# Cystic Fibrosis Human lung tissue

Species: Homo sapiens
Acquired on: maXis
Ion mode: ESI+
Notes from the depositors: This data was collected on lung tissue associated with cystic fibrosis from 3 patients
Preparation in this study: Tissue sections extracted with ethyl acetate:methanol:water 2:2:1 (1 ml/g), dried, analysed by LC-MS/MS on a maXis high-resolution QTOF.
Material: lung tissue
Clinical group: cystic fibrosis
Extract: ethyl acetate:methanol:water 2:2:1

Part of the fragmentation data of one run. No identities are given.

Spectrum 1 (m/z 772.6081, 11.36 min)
mass = 772.610,770.588,770.527,769.591,769.555,768.565,756.544,628.534,186.083,185.072,184.072,146.981
Abund = 0.09,0.12,0.05,0.13,0.15,0.15,0.06,0.11,0.09,0.15,1.00,0.06

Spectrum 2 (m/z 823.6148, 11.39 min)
mass = 820.619,820.567,820.530,185.075,184.072
Abund = 0.06,0.06,0.05,0.08,1.00

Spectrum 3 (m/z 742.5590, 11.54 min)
mass = 742.565,740.535,604.542,603.528,559.474,537.492,480.333,185.076,184.074,146.981,125.000
Abund = 0.14,0.04,0.03,0.11,0.02,0.03,0.03,0.03,1.00,0.07,0.05

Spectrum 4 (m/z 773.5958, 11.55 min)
mass = 771.602,770.597,769.593,186.077,185.076,184.074,125.000
Abund = 0.06,0.17,0.26,0.06,0.14,1.00,0.06

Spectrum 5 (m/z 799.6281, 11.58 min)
mass = 797.593,796.617,795.600,185.076,184.073,146.983,124.998
Abund = 0.09,0.12,0.18,0.12,1.00,0.06,0.08

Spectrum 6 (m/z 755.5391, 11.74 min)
mass = 753.576,753.519,752.517,613.543,389.304,364.267,185.077,184.073,146.986,125.000
Abund = 0.08,0.07,0.12,0.04,0.07,0.06,0.07,1.00,0.06,0.04

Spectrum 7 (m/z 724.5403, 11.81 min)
mass = 722.561,721.566,720.555,186.076,185.078,184.073
Abund = 0.10,0.30,0.16,0.08,0.13,1.00

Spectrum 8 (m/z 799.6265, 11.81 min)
mass = 797.607,796.613,795.611,607.555,605.571,195.004,186.078,185.078,184.074,146.983,125.002
Abund = 0.12,0.19,0.36,0.02,0.02,0.02,0.06,0.23,1.00,0.02,0.07

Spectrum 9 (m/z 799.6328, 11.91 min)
mass = 797.610,796.604,795.600,185.076,184.073,146.983,125.000,98.984
Abund = 0.09,0.17,0.17,0.13,1.00,0.02,0.06,0.02

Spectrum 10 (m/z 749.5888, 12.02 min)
mass = 747.576,746.579,745.589,612.535,611.545,390.314,294.312,185.078,184.073,124.998
Abund = 0.17,0.32,0.09,0.03,0.05,0.04,0.03,0.05,1.00,0.04

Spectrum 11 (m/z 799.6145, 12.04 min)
mass = 799.606,797.615,796.612,795.606,606.540,186.080,185.073,184.073,146.983,124.998
Abund = 0.05,0.16,0.19,0.11,0.02,0.09,0.06,1.00,0.02,0.06

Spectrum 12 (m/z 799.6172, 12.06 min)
mass = 797.619,796.615,795.608,195.005,186.077,185.077,184.073,125.001
Abund = 0.19,0.23,0.10,0.03,0.03,0.09,1.00,0.03

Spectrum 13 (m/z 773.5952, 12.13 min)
mass = 773.592,771.615,770.608,769.596,185.078,184.075
Abund = 0.09,0.09,0.13,0.06,0.08,1.00

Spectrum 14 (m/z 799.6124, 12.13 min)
mass = 799.609,797.623,796.623,795.607,363.289,186.078,185.081,184.074,166.062,146.984,125.000
Abund = 0.04,0.15,0.20,0.08,0.03,0.03,0.07,1.00,0.03,0.03,0.05

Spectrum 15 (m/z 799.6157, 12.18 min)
mass = 799.615,797.627,797.538,796.619,795.610,744.584,361.281,339.287,186.081,185.078,184.074,166.061,125.003
Abund = 0.04,0.18,0.03,0.21,0.10,0.03,0.04,0.04,0.06,0.13,1.00,0.03,0.06

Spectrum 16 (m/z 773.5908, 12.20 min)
mass = 773.592,771.608,770.602,769.590,186.077,185.076,184.074,125.000
Abund = 0.05,0.11,0.12,0.05,0.03,0.09,1.00,0.03

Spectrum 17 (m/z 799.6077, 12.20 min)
mass = 797.620,796.615,795.607,339.291,186.077,185.079,184.074
Abund = 0.18,0.25,0.18,0.06,0.04,0.09,1.00

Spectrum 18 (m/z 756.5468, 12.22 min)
mass = 756.548,754.533,752.551,551.499,392.294,361.272,186.079,185.076,184.073,146.982,125.000
Abund = 0.15,0.13,0.02,0.05,0.03,0.03,0.02,0.02,1.00,0.08,0.03

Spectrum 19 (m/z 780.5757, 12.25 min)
mass = 780.586,778.527,777.512,339.294,185.075,184.073,146.982,124.999
Abund = 0.13,0.12,0.05,0.05,0.06,1.00,0.05,0.06

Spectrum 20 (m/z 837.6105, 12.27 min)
mass = 837.607,835.574,834.596,833.569,651.512,650.517,387.282,337.279,185.073,184.071
Abund = 0.21,0.06,0.05,0.05,0.07,0.08,0.07,0.05,0.05,1.00

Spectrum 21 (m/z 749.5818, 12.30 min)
mass = 749.574,747.588,746.587,745.569,734.547,611.543,484.281,392.290,362.272,361.269,337.268,311.245,186.070,185.075,184.072,146.985,124.998,121.100
Abund = 0.09,0.13,0.20,0.11,0.03,0.03,0.04,0.06,0.05,0.11,0.03,0.04,0.04,0.15,1.00,0.04,0.05,0.05

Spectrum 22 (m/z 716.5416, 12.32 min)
mass = 185.076,184.073,124.997
Abund = 0.05,1.00,0.10

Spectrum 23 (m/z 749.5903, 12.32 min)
mass = 749.589,747.604,746.592,745.582,611.544,605.536,604.531,392.293,361.275,339.291,338.281,337.270,311.257,294.312,186.079,185.074,184.073
Abund = 0.03,0.13,0.19,0.08,0.04,0.03,0.05,0.05,0.05,0.03,0.03,0.08,0.03,0.03,0.04,0.11,1.00

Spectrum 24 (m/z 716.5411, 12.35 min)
mass = 716.537,185.076,184.074,125.004
Abund = 0.05,0.09,1.00,0.07

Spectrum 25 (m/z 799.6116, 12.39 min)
mass = 799.620,797.616,796.618,195.003,186.075,185.077,184.074,146.981,124.999
Abund = 0.06,0.12,0.28,0.07,0.07,0.09,1.00,0.04,0.05

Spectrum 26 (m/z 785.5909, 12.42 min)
mass = 785.584,783.566,782.562,781.537,600.507,599.502,339.289,337.274,313.275,186.084,185.077,184.074,146.981,125.000,121.103
Abund = 0.05,0.08,0.08,0.03,0.08,0.25,0.03,0.08,0.12,0.03,0.07,1.00,0.03,0.07,0.04

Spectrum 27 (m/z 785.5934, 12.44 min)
mass = 783.565,782.564,781.554,600.505,599.503,361.279,339.290,337.269,313.279,239.241,203.178,185.078,184.074,146.981,125.000
Abund = 0.06,0.08,0.03,0.10,0.23,0.03,0.02,0.03,0.08,0.02,0.03,0.05,1.00,0.05,0.06

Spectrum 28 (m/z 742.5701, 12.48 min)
mass = 742.566,738.578,603.534,551.486,550.494,549.486,195.002,186.076,185.080,184.075
Abund = 0.07,0.04,0.04,0.06,0.15,0.13,0.07,0.04,0.13,1.00

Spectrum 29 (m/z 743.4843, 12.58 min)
mass = 604.547,603.531,598.497,551.496,550.492,549.485,195.008,186.081,185.076,184.075
Abund = 0.05,0.03,0.03,0.03,0.07,0.02,0.08,0.03,0.06,1.00

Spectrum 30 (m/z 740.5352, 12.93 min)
mass = 737.589,736.579,597.508,551.498,550.507,549.492,313.276,263.235,186.082,185.078,184.075
Abund = 0.12,0.30,0.05,0.05,0.06,0.19,0.09,0.04,0.13,0.18,1.00
